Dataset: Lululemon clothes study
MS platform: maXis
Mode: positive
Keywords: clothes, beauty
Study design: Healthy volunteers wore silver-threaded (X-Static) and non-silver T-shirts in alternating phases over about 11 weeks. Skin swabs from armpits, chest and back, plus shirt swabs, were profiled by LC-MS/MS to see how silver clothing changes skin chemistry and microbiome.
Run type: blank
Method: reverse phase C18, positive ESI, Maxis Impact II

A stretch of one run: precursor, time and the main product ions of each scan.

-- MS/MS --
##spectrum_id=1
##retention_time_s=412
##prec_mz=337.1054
115.107, 21
125.059, 24
151.108, 19
290.211, 14
319.223, 21
331.199, 12
335.187, 23
335.238, 14
337.105, 100

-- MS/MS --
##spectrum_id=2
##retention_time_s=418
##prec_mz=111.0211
79.998, 70
88.005, 97
97.952, 78
97.992, 76
99.014, 92
100.015, 57
109.022, 100
111.021, 86

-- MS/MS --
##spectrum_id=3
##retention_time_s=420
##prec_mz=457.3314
86.110, 53
176.157, 53
179.108, 59
205.202, 100
239.172, 60
305.280, 60
355.300, 69
429.348, 69
437.110, 60
440.314, 57

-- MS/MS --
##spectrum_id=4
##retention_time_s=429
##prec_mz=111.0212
87.010, 89
88.005, 97
88.024, 100
97.009, 94
99.018, 74
100.015, 94

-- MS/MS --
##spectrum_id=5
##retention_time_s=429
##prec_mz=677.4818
109.057, 25
155.085, 26
159.117, 30
167.105, 27
222.133, 31
255.021, 28
482.294, 34
560.310, 31
675.448, 80
677.478, 100

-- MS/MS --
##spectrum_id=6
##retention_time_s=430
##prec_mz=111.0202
98.009, 100
108.903, 30
109.015, 92
109.128, 19

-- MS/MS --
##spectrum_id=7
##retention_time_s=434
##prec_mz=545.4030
119.083, 16
145.081, 16
201.157, 16
211.026, 21
350.806, 16
383.296, 19
401.278, 17
449.323, 21
466.290, 17
545.402, 100

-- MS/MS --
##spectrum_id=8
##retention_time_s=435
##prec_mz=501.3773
157.083, 14
207.136, 16
379.180, 15
387.253, 17
390.190, 15
432.195, 14
482.324, 16
484.386, 18
499.176, 14
501.379, 100

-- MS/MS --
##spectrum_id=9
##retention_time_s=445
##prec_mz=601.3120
145.119, 10
259.037, 12
315.095, 10
471.185, 11
499.241, 20
527.237, 21
527.267, 13
545.250, 20
568.825, 9
601.310, 100

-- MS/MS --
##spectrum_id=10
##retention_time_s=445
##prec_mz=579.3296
219.009, 37
235.001, 33
244.979, 34
262.993, 89
263.991, 38
349.164, 23
449.191, 46
505.246, 24
577.403, 42
579.330, 100

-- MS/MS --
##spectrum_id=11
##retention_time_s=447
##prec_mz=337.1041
133.087, 12
140.973, 12
219.995, 14
228.936, 11
264.854, 10
277.220, 16
291.199, 10
335.184, 10
335.227, 10
337.104, 100

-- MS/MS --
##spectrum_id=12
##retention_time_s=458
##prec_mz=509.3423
81.067, 18
133.085, 16
161.132, 19
195.067, 18
207.110, 23
221.148, 19
443.290, 20
451.335, 22
463.361, 17
509.345, 100

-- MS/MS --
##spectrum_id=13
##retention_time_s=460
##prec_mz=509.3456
105.066, 33
199.022, 31
223.131, 28
254.251, 34
369.665, 38
493.411, 34
502.321, 30
507.324, 32
507.362, 50
509.341, 100

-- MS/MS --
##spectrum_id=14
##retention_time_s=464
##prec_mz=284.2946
97.065, 100
111.079, 75
139.115, 69
203.102, 81
210.880, 91
221.862, 78
224.208, 78
247.165, 78
247.245, 69
266.284, 56

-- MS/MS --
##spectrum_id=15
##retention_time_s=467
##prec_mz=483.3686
95.084, 29
125.074, 36
190.116, 26
263.171, 29
268.271, 25
299.064, 28
473.798, 29
474.028, 28
481.279, 25
483.369, 100

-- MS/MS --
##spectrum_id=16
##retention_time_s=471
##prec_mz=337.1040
148.852, 4
185.013, 22
320.190, 9
321.249, 14
335.182, 13
337.104, 100

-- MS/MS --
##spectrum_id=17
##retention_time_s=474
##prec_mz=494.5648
184.073, 8
234.999, 8
242.284, 9
251.041, 8
267.157, 7
294.204, 7
337.104, 7
363.174, 8
476.303, 7
494.565, 100

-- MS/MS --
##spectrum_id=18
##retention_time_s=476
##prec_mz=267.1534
93.069, 88
181.072, 61
208.767, 100
224.021, 42
233.226, 76

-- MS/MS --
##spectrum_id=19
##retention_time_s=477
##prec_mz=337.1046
197.113, 14
255.204, 14
257.273, 19
264.190, 15
292.205, 14
320.188, 24
333.061, 16
335.173, 14
335.232, 14
337.103, 100

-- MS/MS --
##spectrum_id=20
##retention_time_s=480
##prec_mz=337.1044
145.139, 24
158.989, 17
177.047, 23
265.179, 20
300.869, 21
303.955, 17
330.882, 14
337.106, 100

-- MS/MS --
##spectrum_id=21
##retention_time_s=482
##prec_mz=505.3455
139.147, 13
275.149, 20
284.815, 15
332.343, 16
348.762, 10
365.150, 15
366.057, 13
415.976, 10
497.292, 16
505.348, 100

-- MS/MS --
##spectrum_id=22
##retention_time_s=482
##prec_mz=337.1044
117.088, 22
145.091, 25
249.118, 23
265.017, 21
276.876, 27
319.199, 16
319.281, 18
337.105, 100

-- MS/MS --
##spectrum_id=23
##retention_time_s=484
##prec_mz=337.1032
110.070, 31
319.171, 19
334.045, 21
335.218, 22
337.106, 100

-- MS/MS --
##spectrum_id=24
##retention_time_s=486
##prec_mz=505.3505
209.116, 19
212.168, 25
271.200, 24
328.128, 19
427.288, 28
427.774, 27
457.288, 21
462.995, 20
503.373, 19
505.350, 100

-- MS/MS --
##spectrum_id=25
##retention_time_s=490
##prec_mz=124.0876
123.094, 16
123.886, 14
124.041, 31
124.063, 27
124.087, 100

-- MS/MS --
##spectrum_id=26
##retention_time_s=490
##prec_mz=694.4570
117.071, 14
227.126, 19
325.143, 16
409.298, 27
437.222, 15
505.337, 21
529.002, 14
691.500, 17
692.508, 15
694.461, 100

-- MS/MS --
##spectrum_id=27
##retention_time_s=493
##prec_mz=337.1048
286.066, 18
290.852, 10
303.263, 8
313.876, 17
322.212, 23
334.790, 15
335.180, 20
335.213, 16
335.377, 7
337.104, 100

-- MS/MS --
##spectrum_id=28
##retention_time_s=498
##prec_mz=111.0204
91.504, 36
99.513, 45
100.497, 19
107.509, 6
108.517, 100
109.022, 21
109.513, 26
109.519, 25

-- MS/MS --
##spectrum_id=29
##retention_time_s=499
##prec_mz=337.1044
152.059, 11
236.084, 11
260.860, 8
279.163, 16
279.266, 14
307.910, 11
321.166, 15
331.257, 15
335.172, 8
337.103, 100

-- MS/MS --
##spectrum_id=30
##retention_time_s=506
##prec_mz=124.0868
123.092, 19
123.971, 16
124.041, 8
124.087, 100
124.117, 13

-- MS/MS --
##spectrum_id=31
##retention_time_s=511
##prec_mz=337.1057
96.089, 20
152.079, 10
218.877, 11
293.140, 10
303.309, 13
319.227, 11
335.185, 16
335.213, 12
335.275, 15
337.107, 100

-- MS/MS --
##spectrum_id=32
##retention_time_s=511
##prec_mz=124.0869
82.067, 24
124.087, 100

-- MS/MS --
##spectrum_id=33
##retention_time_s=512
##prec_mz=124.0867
123.069, 14
123.094, 12
123.966, 15
124.088, 100

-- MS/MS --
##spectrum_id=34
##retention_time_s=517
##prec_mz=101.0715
101.071, 100

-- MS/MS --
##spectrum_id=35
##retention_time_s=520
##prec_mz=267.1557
99.045, 18
113.017, 20
133.099, 22
249.114, 18
249.161, 32
267.155, 100

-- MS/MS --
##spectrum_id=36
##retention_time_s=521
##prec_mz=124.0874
92.672, 5
124.087, 100

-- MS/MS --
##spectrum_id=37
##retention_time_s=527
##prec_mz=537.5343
175.130, 16
200.929, 20
225.099, 17
281.295, 31
282.281, 100
310.302, 16
365.140, 17
365.207, 18
503.161, 18
535.398, 21

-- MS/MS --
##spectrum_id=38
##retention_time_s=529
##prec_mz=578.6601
87.038, 17
101.068, 32
149.093, 23
279.243, 30
289.136, 17
324.377, 17
325.368, 20
326.373, 33
342.143, 17
578.657, 100

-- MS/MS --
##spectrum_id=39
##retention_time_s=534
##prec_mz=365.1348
126.068, 13
133.085, 22
141.092, 20
247.082, 13
254.252, 19
296.865, 17
345.168, 13
349.341, 20
363.236, 19
365.136, 100

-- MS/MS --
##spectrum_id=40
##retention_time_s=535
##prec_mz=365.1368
115.114, 17
169.098, 18
195.078, 12
343.985, 12
347.180, 10
350.367, 12
359.937, 5
363.205, 16
365.138, 100

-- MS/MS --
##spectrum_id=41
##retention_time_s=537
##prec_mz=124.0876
123.094, 26
123.872, 6
123.943, 7
124.087, 100
124.145, 11

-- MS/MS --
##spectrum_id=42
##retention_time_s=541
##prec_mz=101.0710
100.507, 11
101.070, 100

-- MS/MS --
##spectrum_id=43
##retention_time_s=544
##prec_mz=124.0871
122.963, 6
123.094, 18
123.965, 7
124.043, 8
124.087, 100
124.112, 9

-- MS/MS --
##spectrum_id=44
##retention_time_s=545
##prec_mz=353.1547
103.077, 32
123.076, 27
190.997, 21
199.165, 27
274.036, 29
295.123, 24
307.257, 15
326.929, 15
351.211, 100
353.151, 64

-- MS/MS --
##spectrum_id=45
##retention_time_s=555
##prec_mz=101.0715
101.043, 14
101.072, 100
101.088, 23

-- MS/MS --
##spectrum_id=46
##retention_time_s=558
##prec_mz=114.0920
107.404, 6
114.090, 100

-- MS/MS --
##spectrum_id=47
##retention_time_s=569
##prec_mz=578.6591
107.968, 23
250.851, 18
307.197, 28
326.382, 20
328.176, 17
351.257, 18
505.369, 20
564.378, 17
576.416, 20
578.659, 100

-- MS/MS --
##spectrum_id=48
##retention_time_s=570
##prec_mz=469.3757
231.198, 18
270.847, 25
287.172, 44
288.168, 21
303.925, 16
305.187, 26
308.823, 19
367.802, 19
400.715, 19
469.377, 100

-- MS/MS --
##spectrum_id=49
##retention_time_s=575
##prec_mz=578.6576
254.079, 16
267.156, 17
270.307, 21
277.146, 16
289.230, 19
323.184, 19
325.285, 23
326.303, 18
326.382, 21
578.657, 100

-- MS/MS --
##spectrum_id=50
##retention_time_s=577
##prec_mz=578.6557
117.111, 23
130.060, 17
237.101, 30
291.215, 17
342.773, 22
467.821, 17
492.540, 18
510.288, 16
552.898, 17
578.657, 100

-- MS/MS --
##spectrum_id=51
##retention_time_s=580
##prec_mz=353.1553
80.947, 19
121.071, 16
148.983, 20
150.098, 17
226.954, 15
287.043, 17
307.246, 15
335.245, 17
351.219, 35
353.156, 100

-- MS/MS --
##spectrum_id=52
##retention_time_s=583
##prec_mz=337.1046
151.098, 8
190.905, 7
279.119, 5
291.164, 8
319.180, 7
319.288, 8
321.239, 6
335.168, 5
335.194, 5
337.106, 100

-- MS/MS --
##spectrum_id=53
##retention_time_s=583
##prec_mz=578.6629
256.217, 24
293.169, 27
296.304, 32
299.349, 25
317.201, 23
326.378, 25
365.149, 21
400.982, 21
423.236, 23
578.657, 100

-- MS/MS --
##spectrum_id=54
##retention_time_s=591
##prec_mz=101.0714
101.070, 100
101.091, 16

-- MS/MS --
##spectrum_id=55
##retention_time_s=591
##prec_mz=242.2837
150.934, 5
155.109, 29
159.103, 19
184.889, 17
242.281, 100

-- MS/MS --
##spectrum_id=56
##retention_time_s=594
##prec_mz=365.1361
125.094, 20
196.825, 15
202.014, 20
212.878, 26
221.130, 15
226.927, 24
304.988, 18
328.032, 21
347.318, 40
365.136, 100

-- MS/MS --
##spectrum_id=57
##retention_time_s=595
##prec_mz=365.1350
90.985, 17
129.049, 16
184.895, 14
188.101, 14
230.989, 19
231.050, 16
347.317, 20
363.192, 16
363.218, 17
365.136, 100

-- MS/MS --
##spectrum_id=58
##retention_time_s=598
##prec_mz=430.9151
158.963, 32
226.906, 12
226.950, 100
226.976, 16
227.005, 11
227.026, 14
227.962, 13
294.935, 12
366.105, 12
413.221, 13

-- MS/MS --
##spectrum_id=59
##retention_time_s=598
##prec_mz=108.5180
78.000, 73
88.003, 100
89.003, 61
89.951, 68
91.006, 77
97.006, 16
98.013, 82
100.012, 100
100.955, 55
106.013, 86

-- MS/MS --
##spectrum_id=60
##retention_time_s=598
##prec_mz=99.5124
79.018, 82
88.004, 44
95.971, 49
97.009, 100
97.032, 37
97.952, 15
98.009, 88

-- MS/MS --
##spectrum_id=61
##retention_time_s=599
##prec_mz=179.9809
114.959, 43
132.965, 36
139.958, 28
143.959, 50
151.963, 28
155.971, 24
158.973, 24
161.974, 49
163.964, 38
179.980, 100

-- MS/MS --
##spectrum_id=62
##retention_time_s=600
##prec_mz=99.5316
79.019, 53
87.996, 48
88.022, 100
89.002, 29
97.009, 97
97.028, 62
97.956, 40
